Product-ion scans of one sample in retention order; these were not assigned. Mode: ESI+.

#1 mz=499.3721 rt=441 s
121.097 (8)
123.115 (9)
139.040 (10)
183.120 (9)
187.146 (8)
188.150 (9)
205.097 (8)
245.131 (13)
325.667 (9)
356.240 (9)
385.150 (11)
497.270 (22)
497.362 (45)
499.370 (100)

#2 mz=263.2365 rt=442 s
109.068 (100)
123.115 (60)
135.112 (17)
171.114 (65)
189.168 (69)
245.224 (93)
261.113 (53)

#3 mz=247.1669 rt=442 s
124.086 (100)
125.090 (33)
135.113 (5)
183.060 (12)
230.131 (11)
247.163 (66)

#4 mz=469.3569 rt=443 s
123.122 (55)
177.165 (56)
187.113 (47)
230.159 (52)
231.139 (54)
261.137 (52)
309.175 (48)
313.269 (67)
411.323 (46)
425.309 (53)
450.359 (56)
451.334 (55)
467.324 (56)
469.355 (100)

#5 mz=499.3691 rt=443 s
111.081 (18)
112.091 (19)
191.187 (19)
201.138 (15)
203.181 (21)
207.056 (16)
210.114 (19)
223.146 (17)
240.124 (16)
437.305 (18)
453.350 (19)
481.367 (26)
482.380 (17)
497.352 (100)

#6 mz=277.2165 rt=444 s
121.106 (100)

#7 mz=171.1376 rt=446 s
171.068 (15)
171.139 (100)

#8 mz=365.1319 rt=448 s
86.989 (7)
96.088 (9)
97.059 (11)
109.066 (14)
175.149 (9)
195.119 (14)
237.147 (10)
243.101 (8)
259.240 (7)
263.257 (9)
309.263 (11)
345.248 (8)
363.288 (19)
365.135 (100)

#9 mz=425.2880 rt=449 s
121.088 (2)
133.078 (2)
155.102 (2)
179.144 (4)
225.111 (3)
237.219 (3)
250.223 (2)
291.195 (3)
293.251 (3)
299.261 (3)
340.296 (2)
379.280 (3)
423.307 (11)
425.286 (100)

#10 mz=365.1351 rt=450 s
97.064 (23)
109.068 (14)
179.062 (11)
187.058 (12)
251.044 (4)
269.044 (8)
323.253 (13)
351.232 (12)
363.211 (11)
365.131 (100)

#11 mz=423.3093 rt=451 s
109.104 (15)
110.032 (11)
147.117 (11)
162.109 (10)
173.087 (12)
247.181 (11)
253.187 (10)
277.141 (13)
277.212 (11)
281.183 (9)
381.266 (11)
406.354 (21)
421.230 (11)
423.307 (100)

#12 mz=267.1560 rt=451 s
149.052 (3)
163.116 (10)
223.130 (12)
267.159 (100)

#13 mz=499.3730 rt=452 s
95.051 (17)
170.116 (25)
177.083 (19)
188.136 (17)
225.158 (16)
227.134 (29)
229.189 (15)
386.258 (19)
463.383 (21)
479.359 (16)
481.365 (17)
482.379 (37)
497.343 (61)
499.367 (100)

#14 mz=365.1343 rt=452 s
133.085 (12)
212.217 (14)
213.166 (11)
261.257 (13)
305.159 (10)
307.260 (13)
351.674 (11)
363.191 (8)
363.291 (17)
365.134 (100)

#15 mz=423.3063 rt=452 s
93.071 (12)
95.045 (14)
125.059 (11)
133.111 (12)
163.120 (12)
173.116 (11)
207.211 (13)
231.212 (10)
267.264 (12)
334.207 (15)
335.230 (10)
338.291 (10)
421.296 (16)
423.311 (100)

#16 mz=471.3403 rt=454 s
107.084 (30)
109.104 (26)
115.084 (31)
121.086 (29)
133.086 (30)
157.088 (30)
218.144 (28)
225.115 (29)
437.365 (36)
453.319 (26)
453.359 (54)
455.339 (62)
469.328 (100)
469.368 (65)

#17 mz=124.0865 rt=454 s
83.068 (5)
124.085 (100)

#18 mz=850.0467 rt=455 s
209.155 (16)
265.143 (11)
299.932 (16)
351.188 (11)
435.263 (11)
451.950 (11)
543.967 (18)
675.990 (27)
807.994 (100)
808.972 (15)
847.523 (18)
847.581 (22)
848.540 (15)
850.041 (51)

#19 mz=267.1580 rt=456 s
153.122 (10)
186.118 (6)
209.115 (15)
240.130 (12)
249.146 (22)
250.151 (9)
265.135 (21)
267.155 (100)

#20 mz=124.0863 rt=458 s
123.964 (25)
124.039 (7)
124.087 (100)
124.115 (4)

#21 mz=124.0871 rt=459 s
105.954 (7)
124.088 (100)

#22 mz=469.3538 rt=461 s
112.082 (6)
124.089 (7)
133.097 (8)
161.131 (7)
175.098 (14)
180.172 (6)
192.115 (7)
193.122 (6)
426.267 (7)
435.334 (8)
439.383 (7)
467.329 (11)
467.388 (7)
469.354 (100)

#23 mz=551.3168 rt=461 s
93.067 (16)
121.099 (16)
216.142 (18)
217.187 (18)
279.286 (17)
299.057 (20)
355.062 (21)
371.103 (24)
407.326 (16)
512.359 (16)
532.408 (21)
549.387 (24)
549.444 (17)
551.318 (100)

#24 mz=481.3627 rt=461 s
109.063 (15)
135.113 (14)
181.127 (14)
195.137 (14)
227.131 (15)
247.101 (13)
281.174 (17)
313.271 (13)
357.286 (15)
393.321 (14)
467.297 (17)
467.347 (16)
479.347 (26)
481.358 (100)

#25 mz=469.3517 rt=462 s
95.045 (10)
109.092 (10)
111.083 (12)
121.103 (12)
161.132 (20)
191.171 (14)
193.080 (12)
202.115 (11)
259.173 (10)
336.276 (9)
451.377 (9)
453.339 (21)
467.387 (9)
469.350 (100)

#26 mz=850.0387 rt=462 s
125.096 (13)
219.127 (13)
232.927 (11)
233.113 (13)
295.229 (12)
299.926 (12)
337.938 (13)
449.311 (10)
675.985 (31)
807.996 (100)
808.994 (27)
846.600 (11)
847.544 (31)
850.039 (45)

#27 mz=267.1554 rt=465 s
97.063 (10)
123.116 (4)
153.126 (8)
179.092 (16)
222.163 (10)
249.153 (14)
251.220 (8)
265.248 (23)
267.158 (100)

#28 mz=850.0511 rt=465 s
199.093 (7)
237.185 (7)
243.178 (8)
245.162 (6)
449.330 (23)
449.951 (7)
450.328 (11)
563.965 (6)
593.379 (8)
808.006 (100)
809.021 (23)
847.530 (13)
847.599 (12)
850.048 (33)

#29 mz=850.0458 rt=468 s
169.103 (12)
215.097 (12)
293.203 (17)
439.314 (11)
451.955 (12)
563.975 (11)
675.974 (12)
695.986 (13)
807.999 (100)
808.995 (20)
846.569 (12)
847.545 (15)
847.589 (13)
850.048 (65)

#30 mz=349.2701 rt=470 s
127.149 (13)
141.052 (16)
165.097 (21)
225.186 (11)
261.179 (26)
279.229 (17)
289.192 (6)
330.184 (23)
349.269 (100)

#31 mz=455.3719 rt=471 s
93.071 (14)
95.052 (13)
95.085 (17)
108.087 (15)
149.095 (12)
177.123 (16)
181.125 (12)
191.176 (17)
199.128 (12)
207.103 (13)
401.346 (14)
453.299 (13)
453.354 (12)
455.367 (100)

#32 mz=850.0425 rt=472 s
236.960 (12)
248.923 (9)
291.207 (9)
317.951 (8)
339.948 (11)
385.294 (8)
451.952 (10)
675.986 (27)
808.001 (100)
808.993 (19)
832.554 (11)
847.511 (13)
847.564 (14)
850.048 (33)

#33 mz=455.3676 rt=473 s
125.095 (7)
139.082 (10)
141.162 (6)
153.054 (9)
175.134 (7)
187.144 (7)
191.179 (8)
216.158 (8)
243.209 (6)
253.223 (7)
427.360 (7)
453.206 (6)
453.372 (6)
455.365 (100)

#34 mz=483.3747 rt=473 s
95.088 (11)
97.063 (9)
125.060 (9)
125.098 (7)
161.101 (8)
165.094 (9)
175.097 (9)
181.122 (6)
209.115 (16)
253.113 (10)
299.261 (6)
463.333 (10)
481.361 (48)
483.376 (100)

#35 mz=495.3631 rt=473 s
180.131 (56)
193.082 (39)
203.179 (35)
209.114 (37)
239.120 (37)
241.108 (50)
258.196 (41)
287.203 (35)
381.278 (47)
432.338 (48)
439.317 (56)
459.363 (34)
493.331 (37)
493.370 (100)

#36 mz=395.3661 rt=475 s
137.129 (10)
139.151 (7)
147.108 (9)
189.125 (8)
190.167 (9)
241.193 (7)
279.235 (10)
287.271 (10)
307.296 (9)
327.228 (8)
336.339 (7)
360.226 (6)
393.293 (100)
395.366 (81)

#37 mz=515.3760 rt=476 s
187.147 (100)
193.117 (41)
207.137 (48)
236.176 (51)
247.167 (53)
259.159 (55)
275.207 (50)
322.254 (37)
347.219 (40)
437.333 (58)
438.338 (55)
495.339 (38)
498.410 (39)
513.367 (72)

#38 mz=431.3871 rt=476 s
119.082 (16)
161.137 (16)
177.127 (19)
347.214 (20)
384.047 (16)
386.400 (18)
391.332 (17)
394.345 (22)
395.369 (35)
411.351 (16)
413.293 (41)
413.380 (100)
414.385 (57)
428.356 (16)

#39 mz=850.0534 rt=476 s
217.195 (11)
247.125 (8)
293.219 (8)
296.224 (8)
333.221 (9)
337.091 (11)
407.264 (8)
498.354 (9)
675.965 (8)
676.042 (8)
808.004 (100)
809.016 (23)
847.589 (15)
850.052 (35)

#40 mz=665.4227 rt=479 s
162.104 (9)
213.106 (9)
233.119 (11)
237.116 (8)
261.128 (9)
267.163 (8)
283.266 (9)
291.192 (8)
365.141 (9)
505.353 (11)
662.457 (16)
663.436 (22)
663.464 (22)
665.426 (100)

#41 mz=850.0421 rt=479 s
111.080 (27)
225.129 (25)
227.927 (21)
347.289 (27)
479.344 (22)
543.938 (25)
590.509 (22)
675.990 (34)
808.007 (100)
809.006 (51)
843.503 (23)
846.549 (27)
847.579 (58)
850.047 (68)

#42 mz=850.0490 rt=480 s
199.140 (10)
203.124 (9)
294.101 (9)
297.175 (10)
328.973 (9)
534.283 (9)
543.985 (11)
544.977 (9)
655.960 (11)
675.993 (10)
808.004 (100)
809.011 (22)
847.578 (24)
850.043 (22)

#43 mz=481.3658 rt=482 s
93.068 (10)
183.103 (22)
191.107 (11)
207.101 (14)
223.099 (12)
224.128 (12)
233.177 (11)
235.169 (13)
294.236 (11)
317.259 (12)
352.231 (16)
463.386 (10)
479.358 (13)
481.360 (100)

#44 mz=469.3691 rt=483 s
95.088 (36)
153.095 (35)
175.142 (37)
179.104 (37)
191.195 (54)
203.177 (100)
205.164 (38)
207.175 (35)
239.228 (33)
257.229 (48)
451.377 (38)
452.366 (33)
453.366 (54)
469.374 (51)

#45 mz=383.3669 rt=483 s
109.097 (19)
125.125 (11)
151.110 (15)
161.130 (36)
164.162 (17)
175.149 (13)
177.169 (18)
187.109 (18)
203.186 (17)
335.229 (14)
339.346 (20)
363.194 (17)
381.141 (14)
383.362 (100)

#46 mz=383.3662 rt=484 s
109.095 (11)
126.060 (18)
143.110 (18)
155.106 (11)
181.152 (12)
191.177 (14)
201.157 (11)
215.187 (11)
239.054 (12)
243.210 (24)
257.224 (10)
274.256 (14)
316.309 (10)
383.362 (100)

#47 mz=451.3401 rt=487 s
193.120 (9)
195.129 (13)
197.104 (12)
201.167 (10)
207.109 (8)
215.185 (13)
285.215 (9)
295.297 (8)
325.247 (15)
374.233 (12)
413.327 (7)
449.178 (8)
449.322 (100)
451.336 (48)

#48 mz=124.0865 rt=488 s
81.072 (2)
124.087 (100)

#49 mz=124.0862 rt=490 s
97.101 (2)
124.086 (100)

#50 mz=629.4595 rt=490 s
171.101 (23)
189.109 (30)
213.111 (42)
227.127 (29)
231.131 (21)
245.140 (25)
313.287 (35)
355.214 (77)
373.224 (100)
374.227 (31)
441.359 (27)
455.371 (24)
469.356 (31)
611.459 (78)

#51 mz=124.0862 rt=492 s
123.094 (3)
123.963 (15)
124.041 (4)
124.087 (100)

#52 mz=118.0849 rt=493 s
100.036 (5)
118.088 (100)

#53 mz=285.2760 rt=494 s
89.058 (100)
108.085 (56)
125.096 (86)
163.146 (51)
182.995 (37)
201.182 (57)
215.196 (40)
229.210 (52)
266.253 (38)

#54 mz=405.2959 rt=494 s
149.057 (27)
193.111 (7)
263.153 (10)
285.163 (7)
288.153 (10)
296.204 (7)
346.209 (8)
403.225 (7)
403.287 (12)
405.298 (100)

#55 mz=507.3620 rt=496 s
97.101 (10)
119.082 (11)
178.169 (14)
207.104 (13)
223.128 (14)
249.257 (13)
251.162 (10)
255.217 (10)
293.182 (9)
313.263 (13)
504.430 (9)
505.340 (24)
505.386 (12)
507.364 (100)

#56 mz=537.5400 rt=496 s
93.069 (7)
153.090 (7)
219.139 (11)
281.296 (46)
282.278 (100)
283.275 (22)
285.276 (5)
293.164 (6)
299.305 (19)
300.304 (9)
355.326 (6)
535.346 (6)
535.400 (12)
537.534 (73)

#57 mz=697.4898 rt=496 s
189.112 (34)
227.130 (64)
228.134 (39)
245.144 (41)
275.170 (33)
387.213 (42)
397.224 (51)
415.218 (39)
425.243 (30)
509.383 (100)
539.387 (38)
679.482 (100)
680.492 (34)
695.467 (45)

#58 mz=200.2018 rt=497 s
97.180 (5)
200.200 (100)

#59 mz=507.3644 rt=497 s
81.066 (10)
176.113 (11)
199.135 (11)
207.097 (8)
233.162 (11)
251.120 (9)
267.187 (13)
303.201 (10)
303.243 (9)
460.405 (8)
488.379 (9)
505.352 (17)
505.395 (11)
507.366 (100)

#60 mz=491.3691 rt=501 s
107.087 (11)
174.104 (8)
183.115 (8)
190.096 (14)
195.137 (8)
233.121 (19)
235.131 (58)
236.137 (11)
249.174 (11)
345.282 (8)
395.327 (12)
475.379 (9)
489.361 (29)
491.363 (100)

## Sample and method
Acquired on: maXis
Run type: blank
Project: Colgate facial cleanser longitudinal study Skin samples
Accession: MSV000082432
